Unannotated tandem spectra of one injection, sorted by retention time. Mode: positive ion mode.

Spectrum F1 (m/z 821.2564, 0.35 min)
data = [
    (200.2366,100),
    (201.2408,18),
    (203.0529,12),
    (644.0030,4)
]

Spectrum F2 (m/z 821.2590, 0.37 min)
data = [
    (200.2366,100),
    (201.2391,16),
    (203.0512,12),
    (644.0104,4),
    (622.0366,3)
]

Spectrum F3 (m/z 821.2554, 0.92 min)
data = [
    (200.2367,100),
    (201.2391,14),
    (203.0532,10),
    (644.0081,4),
    (622.0347,3)
]

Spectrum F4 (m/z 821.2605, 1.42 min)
data = [
    (200.2366,100),
    (203.0520,19),
    (201.2390,13),
    (644.0132,5),
    (622.0298,4)
]

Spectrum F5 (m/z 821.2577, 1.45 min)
data = [
    (200.2367,100),
    (201.2405,13),
    (203.0532,11),
    (644.0106,7),
    (622.0278,5)
]

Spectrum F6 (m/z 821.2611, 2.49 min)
data = [
    (200.2368,100),
    (201.2410,17),
    (203.0522,16),
    (644.0104,8),
    (622.0353,5)
]

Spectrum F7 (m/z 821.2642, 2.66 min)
data = [
    (200.2380,100),
    (201.2403,15),
    (203.0519,15),
    (644.0184,9),
    (200.2021,5)
]

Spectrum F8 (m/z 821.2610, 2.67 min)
data = [
    (200.2376,100),
    (201.2400,19),
    (203.0522,17),
    (644.0032,4)
]

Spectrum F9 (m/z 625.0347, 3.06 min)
data = [
    (622.0291,100),
    (623.0319,18),
    (540.0064,10),
    (477.9890,4),
    (558.0165,3),
    (475.9934,2)
]

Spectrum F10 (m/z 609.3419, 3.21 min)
data = [
    (609.3388,100),
    (133.0857,22),
    (102.0667,8),
    (124.0796,7),
    (89.0585,6),
    (177.1125,5),
    (166.0923,4),
    (73.0294,4),
    (607.3155,3)
]

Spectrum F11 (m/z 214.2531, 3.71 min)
data = [
    (214.2521,100),
    (129.0492,11),
    (145.0413,7)
]

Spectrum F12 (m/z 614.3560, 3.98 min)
data = [
    (611.3481,100),
    (217.1339,25),
    (612.3541,21),
    (245.1272,18),
    (133.0840,13),
    (610.3395,12),
    (129.1034,10),
    (177.1120,10),
    (429.2502,7),
    (216.1349,7),
    (358.2116,7),
    (110.0719,7),
    (120.0798,6),
    (124.0814,6),
    (209.0999,6),
    (614.3578,5),
    (70.0658,5),
    (89.0605,5)
]

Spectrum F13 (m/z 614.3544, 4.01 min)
data = [
    (611.3454,100),
    (612.3461,19),
    (217.1322,18),
    (245.1288,13),
    (133.0842,10),
    (610.3448,9),
    (110.0718,7),
    (358.2132,7),
    (124.0809,5),
    (338.1424,4),
    (614.3508,4),
    (146.0930,3),
    (87.0458,3),
    (185.1308,3),
    (429.2548,3),
    (129.1049,3),
    (89.0607,3),
    (435.2768,3)
]

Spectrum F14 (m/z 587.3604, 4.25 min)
data = [
    (177.1266,100),
    (207.1017,41),
    (263.1619,36),
    (121.0638,21),
    (219.1383,17),
    (217.1230,16),
    (178.1294,12),
    (163.0755,12),
    (89.0604,7),
    (146.0951,6),
    (133.0851,5),
    (264.1694,5),
    (164.0817,4),
    (122.0683,4),
    (161.0572,4),
    (558.0023,4),
    (87.0454,4),
    (80.0562,4)
]

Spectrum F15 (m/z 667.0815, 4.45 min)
data = [
    (622.0283,100),
    (133.0856,28),
    (89.0598,18),
    (623.0341,16),
    (102.0680,13),
    (124.0811,11),
    (177.1130,9),
    (146.0937,7),
    (540.0053,5),
    (80.0564,5),
    (73.0296,4),
    (131.0679,4),
    (144.0768,4),
    (221.1349,4),
    (166.0914,3),
    (168.1080,3),
    (117.0897,3),
    (87.0390,2)
]

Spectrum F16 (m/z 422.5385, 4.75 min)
data = [
    (149.0132,100),
    (131.0018,56),
    (167.0179,50),
    (376.5171,37),
    (327.4935,34)
]

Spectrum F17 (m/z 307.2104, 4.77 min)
data = [
    (171.0139,100),
    (153.0042,36),
    (155.0183,33),
    (137.0090,28),
    (121.0126,18),
    (114.0170,8),
    (223.1175,7),
    (172.0151,7),
    (139.0215,6),
    (154.0048,5),
    (156.0646,5),
    (156.9974,5),
    (127.0402,5),
    (138.0137,5),
    (118.9987,4)
]

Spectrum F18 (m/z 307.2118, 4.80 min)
data = [
    (171.0140,100),
    (155.0184,46),
    (137.0086,38),
    (153.0021,31),
    (223.1170,15),
    (121.0147,13),
    (172.0155,12),
    (157.0007,8),
    (138.0090,7),
    (156.0638,7),
    (239.1122,6),
    (173.0082,5),
    (139.0215,5),
    (153.9996,4),
    (118.9994,4),
    (114.0165,4),
    (307.2135,4)
]

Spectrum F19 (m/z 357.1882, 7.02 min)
data = [
    (327.1776,100),
    (357.1866,41),
    (328.1817,16),
    (185.1521,9),
    (155.1421,6),
    (83.0880,5),
    (69.0705,3),
    (125.1313,3),
    (99.0825,2)
]

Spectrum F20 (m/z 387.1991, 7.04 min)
data = [
    (327.1775,100),
    (387.1984,58),
    (357.1911,25),
    (328.1822,23),
    (185.1534,10),
    (135.0462,8),
    (215.0534,5),
    (83.0859,4),
    (155.1449,4),
    (125.1316,4),
    (165.1258,4),
    (99.0804,3),
    (358.1913,3),
    (129.0532,3),
    (69.0685,2)
]

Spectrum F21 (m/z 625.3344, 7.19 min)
data = [
    (622.0283,100),
    (623.0312,28),
    (625.3345,15),
    (540.0059,11),
    (477.9893,5),
    (558.0165,5),
    (393.9700,3),
    (475.9948,3),
    (455.9879,2),
    (541.0090,2)
]

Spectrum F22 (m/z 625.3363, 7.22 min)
data = [
    (622.0286,100),
    (623.0323,27),
    (540.0063,11),
    (477.9881,4),
    (558.0164,4),
    (475.9949,3),
    (393.9690,2),
    (455.9876,2)
]

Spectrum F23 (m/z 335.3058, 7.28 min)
data = [
    (335.3065,100),
    (333.2887,10),
    (149.0074,6)
]

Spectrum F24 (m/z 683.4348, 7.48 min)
data = [
    (683.4337,100),
    (353.2844,10),
    (367.2660,6),
    (133.0828,6),
    (622.0262,6),
    (177.1118,6),
    (89.0614,4),
    (385.2297,4)
]

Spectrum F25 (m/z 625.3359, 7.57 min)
data = [
    (622.0284,100),
    (623.0321,28),
    (540.0068,12),
    (625.3337,5),
    (477.9898,4),
    (558.0162,3),
    (393.9721,3),
    (475.9937,3),
    (455.9867,2),
    (541.0066,2)
]

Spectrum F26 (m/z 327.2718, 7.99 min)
data = [
    (95.0167,100),
    (327.2720,61),
    (95.0854,44),
    (121.0322,38)
]

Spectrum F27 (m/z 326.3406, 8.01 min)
data = [
    (326.3424,100),
    (95.0160,12),
    (117.0355,7)
]

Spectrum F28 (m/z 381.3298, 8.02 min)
data = [
    (381.3295,100),
    (129.0474,34),
    (145.0412,20),
    (363.3156,14),
    (365.2961,6),
    (131.0266,6),
    (347.2913,5),
    (146.0431,5),
    (364.3213,4),
    (111.0373,3),
    (127.0326,3),
    (130.0468,3),
    (366.2997,2),
    (113.0203,2),
    (348.2863,1)
]

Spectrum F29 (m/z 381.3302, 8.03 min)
data = [
    (381.3294,100),
    (129.0478,27),
    (363.3203,18),
    (145.0426,18),
    (111.0364,7),
    (365.2997,6),
    (364.3204,5),
    (131.0280,4),
    (347.2889,4),
    (113.0171,3),
    (130.0494,2),
    (345.2747,2),
    (146.0391,2),
    (366.3062,1),
    (127.0346,1),
    (149.0127,1),
    (147.0408,1),
    (361.3055,1)
]

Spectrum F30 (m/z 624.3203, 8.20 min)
data = [
    (622.0288,100),
    (540.0052,10),
    (477.9891,4),
    (558.0164,3),
    (624.3231,2)
]

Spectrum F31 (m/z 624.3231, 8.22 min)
data = [
    (622.0285,100),
    (540.0058,9),
    (624.3228,5),
    (477.9896,4),
    (558.0157,4)
]

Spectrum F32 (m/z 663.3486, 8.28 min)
data = [
    (663.3505,100),
    (622.0290,28),
    (171.0123,12),
    (391.3109,7),
    (661.3536,7),
    (153.0039,6),
    (643.5882,6),
    (146.0932,3),
    (155.0159,3),
    (621.2706,3),
    (623.0311,3),
    (87.0455,3),
    (89.0573,3),
    (80.0541,2),
    (136.9943,2)
]

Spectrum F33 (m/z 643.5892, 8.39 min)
data = [
    (171.0134,100),
    (391.3036,61),
    (643.5912,42),
    (137.0070,31),
    (392.3089,31),
    (153.0023,28),
    (155.0184,24),
    (121.0134,15),
    (172.0141,13),
    (173.0083,9),
    (393.3077,7),
    (139.0253,6),
    (124.0820,6),
    (154.0028,6),
    (641.3276,6),
    (156.0229,5),
    (102.0680,4)
]

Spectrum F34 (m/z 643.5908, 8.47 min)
data = [
    (171.0135,100),
    (391.3047,79),
    (137.0089,46),
    (153.0038,40),
    (643.5834,32),
    (155.0189,23),
    (392.3096,22),
    (121.0127,11),
    (156.0186,8),
    (172.0162,8),
    (173.0102,8),
    (283.2604,7),
    (393.3028,7),
    (189.0240,5),
    (102.0687,5),
    (407.2989,5),
    (640.5648,5),
    (157.0165,5)
]

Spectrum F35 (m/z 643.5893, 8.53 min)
data = [
    (171.0138,100),
    (391.3066,95),
    (643.5859,60),
    (153.0028,54),
    (155.0188,31),
    (137.0076,28),
    (392.3111,19),
    (121.0155,18),
    (172.0132,18),
    (154.0043,13),
    (393.3053,11),
    (173.0039,8),
    (641.3286,8),
    (407.2994,8),
    (394.3131,5),
    (189.0241,5)
]

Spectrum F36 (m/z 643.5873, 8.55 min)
data = [
    (171.0136,100),
    (391.3068,63),
    (153.0028,34),
    (155.0192,33),
    (643.5938,31),
    (137.0098,25),
    (392.3058,21),
    (121.0123,9),
    (393.3096,6),
    (156.0167,6),
    (172.0150,5),
    (173.0098,5),
    (283.2597,5),
    (373.2992,4),
    (394.3002,4),
    (154.0009,4),
    (124.0823,3),
    (139.0256,3)
]

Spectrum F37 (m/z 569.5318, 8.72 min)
data = [
    (569.5318,100),
    (317.2518,7),
    (313.2961,4),
    (117.0725,4),
    (131.0880,3),
    (331.3014,3),
    (318.2520,3),
    (117.0368,2),
    (332.3042,2),
    (147.0832,2),
    (567.3564,2),
    (551.5225,1),
    (553.4941,1),
    (552.5184,1),
    (249.1431,1),
    (282.2800,1),
    (295.2770,1),
    (554.5091,1)
]

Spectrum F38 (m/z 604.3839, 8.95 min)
data = [
    (177.1289,100),
    (263.1644,88),
    (207.1012,47),
    (163.0772,41),
    (219.1365,18),
    (601.3984,15),
    (284.1658,14),
    (604.3826,13)
]

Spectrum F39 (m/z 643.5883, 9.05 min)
data = [
    (171.0138,100),
    (391.3053,89),
    (643.5893,48),
    (153.0034,41),
    (155.0177,39),
    (392.3082,27),
    (137.0089,24),
    (172.0129,20),
    (121.0132,15),
    (173.0105,11),
    (407.3030,8),
    (393.3083,8),
    (138.0094,6),
    (641.4232,6),
    (156.0159,5),
    (154.0012,5),
    (389.2917,5),
    (139.0250,4)
]

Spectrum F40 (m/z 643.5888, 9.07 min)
data = [
    (171.0133,100),
    (391.3052,80),
    (643.5880,53),
    (155.0184,45),
    (137.0079,41),
    (153.0026,39),
    (121.0129,19),
    (392.3077,18),
    (172.0170,13),
    (393.3047,12),
    (173.0102,9),
    (156.0215,7),
    (641.3282,7),
    (641.4196,7),
    (157.0141,5),
    (156.9972,5),
    (139.0043,5),
    (133.0877,5)
]

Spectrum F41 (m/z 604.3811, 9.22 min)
data = [
    (177.1287,100),
    (207.1017,65),
    (263.1643,61),
    (163.0755,50),
    (601.4304,35),
    (602.4326,21),
    (178.1330,19),
    (264.1726,17),
    (208.1035,15),
    (601.3323,15)
]

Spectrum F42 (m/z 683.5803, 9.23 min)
data = [
    (353.2849,100),
    (354.2878,27),
    (355.2843,8),
    (359.2825,7),
    (368.2856,7),
    (680.4424,4),
    (643.5903,4),
    (366.7680,3),
    (663.4543,3),
    (391.3062,3)
]

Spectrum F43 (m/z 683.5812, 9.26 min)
data = [
    (353.2842,100),
    (354.2876,27),
    (355.2859,6),
    (368.7950,4),
    (366.7675,3),
    (681.4115,3),
    (359.2858,3),
    (353.2047,3),
    (680.4421,2),
    (368.2867,2),
    (681.2809,2),
    (681.4658,2),
    (359.7785,2),
    (144.0768,2),
    (102.0661,2)
]

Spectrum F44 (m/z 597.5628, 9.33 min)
data = [
    (298.3114,100),
    (597.5632,40),
    (299.3139,26),
    (300.3215,4),
    (313.2886,4),
    (331.3034,4),
    (595.3668,3),
    (595.4418,3),
    (203.0532,3),
    (298.2285,3)
]

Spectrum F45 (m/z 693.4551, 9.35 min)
data = [
    (693.4544,100),
    (331.3047,17),
    (691.4650,14),
    (691.5012,12),
    (505.3564,8),
    (437.2185,8),
    (690.5236,7),
    (252.9859,5),
    (690.4554,4)
]

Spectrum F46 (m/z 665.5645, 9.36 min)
data = [
    (171.0143,100),
    (391.3062,73),
    (155.0184,47),
    (643.5908,37),
    (665.5674,36),
    (153.0022,35),
    (622.0279,29),
    (137.0073,26),
    (136.0616,25),
    (392.3081,24),
    (663.4537,21),
    (644.5895,18),
    (311.2957,9),
    (121.0112,8),
    (172.0125,7),
    (495.2722,7),
    (283.2698,6),
    (662.4953,6)
]

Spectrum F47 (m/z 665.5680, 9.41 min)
data = [
    (171.0128,100),
    (391.3056,80),
    (643.5887,66),
    (665.5691,52),
    (153.0021,37),
    (137.0087,29),
    (663.4496,26),
    (392.3084,25),
    (155.0183,25),
    (644.5929,23),
    (121.0124,21),
    (622.0223,10),
    (645.5905,10),
    (136.0610,9),
    (663.3837,9),
    (173.0126,8),
    (172.0129,7),
    (662.5023,7)
]

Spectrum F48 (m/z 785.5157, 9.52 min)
data = [
    (785.5132,100),
    (393.3008,16),
    (413.2720,7),
    (133.0859,5),
    (763.0049,5),
    (166.0899,4),
    (200.2346,4)
]

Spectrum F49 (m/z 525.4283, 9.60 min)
data = [
    (525.4282,100),
    (507.4146,82),
    (508.4197,33),
    (509.3994,22),
    (271.1300,15),
    (510.3934,10),
    (522.5997,10),
    (439.3103,9),
    (381.3245,8),
    (523.5965,7),
    (171.0144,6),
    (440.3180,6),
    (382.3356,5),
    (523.4108,5),
    (137.0103,4)
]

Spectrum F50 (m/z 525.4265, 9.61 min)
data = [
    (525.4244,100),
    (507.4156,79),
    (508.4182,35),
    (509.3990,22),
    (271.1279,15),
    (381.3278,11),
    (522.5927,11),
    (439.3148,9),
    (523.5977,8),
    (510.4009,7),
    (440.3209,5),
    (272.1290,4),
    (382.3349,3),
    (381.2921,3)
]

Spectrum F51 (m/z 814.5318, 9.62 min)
data = [
    (814.5333,100),
    (791.5287,4),
    (475.2841,4),
    (649.4158,3),
    (533.3428,3),
    (87.0448,3)
]

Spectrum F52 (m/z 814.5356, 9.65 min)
data = [
    (814.5344,100),
    (203.1263,6),
    (591.3766,6),
    (475.2825,5),
    (765.5020,4),
    (792.0469,4),
    (417.2401,4),
    (87.0464,3)
]

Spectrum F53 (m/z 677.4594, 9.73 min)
data = [
    (677.4604,100),
    (421.2190,11),
    (675.5087,7),
    (489.3470,6),
    (505.3588,6),
    (675.4438,6),
    (506.3482,4),
    (200.2374,3)
]

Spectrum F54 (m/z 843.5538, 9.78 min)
data = [
    (843.5544,100),
    (200.1252,6),
    (650.4254,4),
    (823.5295,4),
    (157.1200,3)
]

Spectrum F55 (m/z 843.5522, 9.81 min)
data = [
    (843.5544,100),
    (200.1208,4),
    (417.2539,3),
    (765.5208,3),
    (823.5306,3),
    (475.2814,3),
    (820.5488,3),
    (841.5736,3),
    (707.4580,3),
    (841.7055,3),
    (287.1907,2),
    (821.0173,2)
]

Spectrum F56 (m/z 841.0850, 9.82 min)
data = [
    (591.3724,100),
    (203.1256,96),
    (821.0490,87),
    (441.3048,83),
    (649.4080,75),
    (200.1181,70),
    (475.2848,65),
    (157.1200,63),
    (838.5247,58),
    (707.4576,56),
    (723.4599,55),
    (173.1322,53),
    (533.3204,52),
    (476.2870,50)
]

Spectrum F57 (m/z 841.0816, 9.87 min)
data = [
    (87.0429,100),
    (475.2830,85),
    (765.4937,85),
    (707.4608,81),
    (417.2426,74),
    (591.3709,73),
    (837.5787,67),
    (533.3221,64),
    (823.5252,63),
    (81.0326,56),
    (133.0865,53),
    (649.4111,53),
    (838.0732,51),
    (838.5748,47)
]

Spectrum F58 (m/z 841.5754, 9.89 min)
data = [
    (475.2895,100),
    (533.3302,66),
    (87.0434,62),
    (203.1255,60),
    (591.3762,58),
    (707.4571,57),
    (841.5801,54),
    (417.2452,48),
    (765.4940,41),
    (649.4186,35),
    (823.5368,33),
    (200.1213,30),
    (157.1208,29),
    (838.5764,29),
    (838.0718,28),
    (821.0739,27),
    (708.4447,26)
]

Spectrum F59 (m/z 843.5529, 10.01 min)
data = [
    (843.5567,100),
    (200.1217,3),
    (707.4526,3),
    (475.2878,3),
    (533.3276,2),
    (649.4110,2),
    (765.4906,2),
    (476.2856,2),
    (824.5397,2),
    (591.3663,2),
    (823.5511,2),
    (399.2434,2),
    (821.0587,1),
    (87.0456,1),
    (531.3094,1),
    (117.0901,1)
]

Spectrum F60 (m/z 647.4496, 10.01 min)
data = [
    (326.3408,100),
    (647.4484,73),
    (392.3073,13),
    (171.0130,11),
    (645.5864,9),
    (644.5949,8),
    (177.1261,8),
    (153.0030,8),
    (327.3465,7),
    (645.4809,6),
    (391.3047,6),
    (475.3338,6),
    (393.3073,6),
    (155.0201,6),
    (172.0188,5),
    (137.0082,4),
    (121.0156,4),
    (173.0072,4)
]

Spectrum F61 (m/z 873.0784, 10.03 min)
data = [
    (873.0780,100),
    (707.4580,5),
    (87.0438,4),
    (417.2497,4),
    (533.3318,3),
    (475.2901,3),
    (591.3787,3),
    (649.4088,3),
    (870.6093,3),
    (823.5344,2),
    (765.4913,2),
    (115.0760,2),
    (200.1213,2),
    (203.1234,2),
    (870.1036,2),
    (157.1224,2),
    (871.5504,2),
    (871.0842,2)
]

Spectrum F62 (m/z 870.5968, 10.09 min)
data = [
    (87.0437,100),
    (475.2884,100),
    (649.4185,95),
    (591.3688,68),
    (870.5859,66),
    (707.4575,65),
    (417.2469,61),
    (203.1291,60),
    (200.1194,57),
    (117.0909,56),
    (765.4977,53),
    (850.0746,52),
    (157.1223,50),
    (533.3311,45),
    (258.1583,45),
    (824.5410,43),
    (708.4607,37),
    (823.5309,37)
]

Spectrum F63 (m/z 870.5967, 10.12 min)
data = [
    (533.3258,100),
    (765.4990,96),
    (417.2467,91),
    (870.6013,85),
    (591.3770,70),
    (475.2876,68),
    (707.4658,65),
    (87.0442,62),
    (849.5738,60),
    (200.1183,51),
    (649.4098,49),
    (868.4552,48),
    (157.1210,39),
    (115.0771,37),
    (175.1318,36),
    (823.5435,36),
    (708.4702,35),
    (476.2861,33)
]

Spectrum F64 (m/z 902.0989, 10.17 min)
data = [
    (902.0972,100),
    (899.6258,4),
    (99.0817,4),
    (417.2478,4),
    (475.2831,4),
    (766.4913,3),
    (900.1253,3),
    (765.4955,3),
    (707.4567,3),
    (591.3671,3),
    (649.4100,2),
    (117.0906,2),
    (533.3283,2),
    (87.0450,2),
    (206.1405,2),
    (873.5665,2)
]

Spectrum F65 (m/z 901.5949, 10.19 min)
data = [
    (901.5972,100),
    (649.4133,5),
    (475.2866,3),
    (533.3268,3),
    (899.6092,3),
    (765.4935,3),
    (591.3679,3),
    (200.1232,2),
    (87.0447,2),
    (707.4507,2),
    (233.1714,2),
    (417.2437,2),
    (899.1246,2),
    (117.0915,2),
    (881.5829,2),
    (229.1374,1),
    (592.3865,1),
    (899.7656,1)
]

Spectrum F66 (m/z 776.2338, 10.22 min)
data = [
    (355.0685,100),
    (299.0605,46),
    (223.0624,41),
    (371.1014,40),
    (429.0889,31),
    (359.0271,30),
    (356.0694,30),
    (357.0701,26),
    (285.0114,25),
    (297.0802,22),
    (360.0302,22),
    (372.0984,21),
    (167.0550,16),
    (430.0918,15),
    (225.0417,14),
    (373.0974,14),
    (281.0483,13),
    (224.0651,13)
]

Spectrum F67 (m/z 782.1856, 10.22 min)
data = [
    (782.1854,100),
    (356.0701,28),
    (357.0663,23),
    (355.0721,18),
    (725.4852,14),
    (359.0359,13),
    (362.0252,12),
    (337.1075,10),
    (780.5344,9)
]

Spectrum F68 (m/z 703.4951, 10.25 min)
data = [
    (257.2252,100),
    (173.1335,41),
    (133.0995,20),
    (401.2704,16),
    (258.2320,15),
    (255.2112,14),
    (701.4324,10),
    (699.9938,10),
    (701.5767,9),
    (403.2840,9),
    (174.1364,8),
    (402.2686,8),
    (203.0527,7),
    (175.1475,7),
    (147.1138,6),
    (201.1653,6),
    (111.1156,6),
    (161.1347,5)
]

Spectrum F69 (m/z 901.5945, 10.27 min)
data = [
    (901.5958,100),
    (533.3298,4),
    (649.4153,3),
    (417.2469,3),
    (899.6196,3),
    (475.2853,3),
    (591.3727,3),
    (765.4905,2),
    (200.1205,2),
    (707.4596,2),
    (87.0454,2),
    (899.1201,2),
    (157.1212,2),
    (878.6010,1),
    (708.4673,1),
    (766.5083,1),
    (881.5745,1),
    (823.5335,1)
]

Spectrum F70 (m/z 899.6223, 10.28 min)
data = [
    (649.4174,100),
    (533.3311,69),
    (417.2409,66),
    (591.3707,64),
    (899.6140,64),
    (707.4532,63),
    (87.0453,62),
    (823.5312,61),
    (765.4968,58),
    (475.2840,52),
    (117.0904,49),
    (157.1211,48),
    (708.4629,45),
    (650.4230,43),
    (261.1737,43),
    (200.1217,41),
    (881.5887,39),
    (534.3353,38)
]

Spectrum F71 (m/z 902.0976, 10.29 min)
data = [
    (902.0995,100),
    (591.3774,4),
    (417.2468,3),
    (649.4153,3),
    (707.4581,3),
    (533.3336,3),
    (87.0451,3),
    (899.1163,2),
    (475.2866,2),
    (823.5441,2),
    (900.1282,2),
    (899.6146,2),
    (157.1206,2),
    (879.0891,1),
    (534.3308,1),
    (99.0809,1),
    (765.4930,1),
    (881.5889,1)
]

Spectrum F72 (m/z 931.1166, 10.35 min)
data = [
    (931.1177,100),
    (902.1063,4),
    (533.3301,4),
    (649.4088,4),
    (475.2896,4),
    (591.3724,4),
    (928.6449,4),
    (707.4576,3),
    (901.5938,3),
    (765.4933,3),
    (928.1397,3),
    (929.1598,3),
    (592.3715,2),
    (117.0943,2),
    (417.2513,2),
    (902.6061,2),
    (99.0801,2),
    (261.1751,2)
]

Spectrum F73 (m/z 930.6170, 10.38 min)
data = [
    (930.6180,100),
    (649.4138,5),
    (707.4572,4),
    (765.4932,4),
    (475.2887,4),
    (87.0452,3),
    (591.3599,3),
    (533.3319,3),
    (928.6354,2),
    (928.1537,2),
    (258.1613,2),
    (200.1211,2),
    (206.1379,2),
    (823.5380,2),
    (417.2477,2),
    (115.0734,2),
    (901.5880,2),
    (882.5844,2)
]

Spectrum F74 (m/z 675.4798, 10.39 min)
data = [
    (675.4802,100),
    (391.2051,13),
    (517.3909,7),
    (673.5095,7),
    (673.1223,7),
    (200.2407,6),
    (673.5745,6),
    (672.7900,6),
    (118.0458,5),
    (195.0974,5),
    (117.0878,5)
]

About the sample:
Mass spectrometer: maXis
Study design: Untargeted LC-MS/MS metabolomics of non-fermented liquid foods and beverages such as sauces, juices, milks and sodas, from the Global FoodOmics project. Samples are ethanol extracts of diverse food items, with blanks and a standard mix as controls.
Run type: blank
Method: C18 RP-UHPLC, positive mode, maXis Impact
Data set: GFOP - Food - Plate8 normalLQ
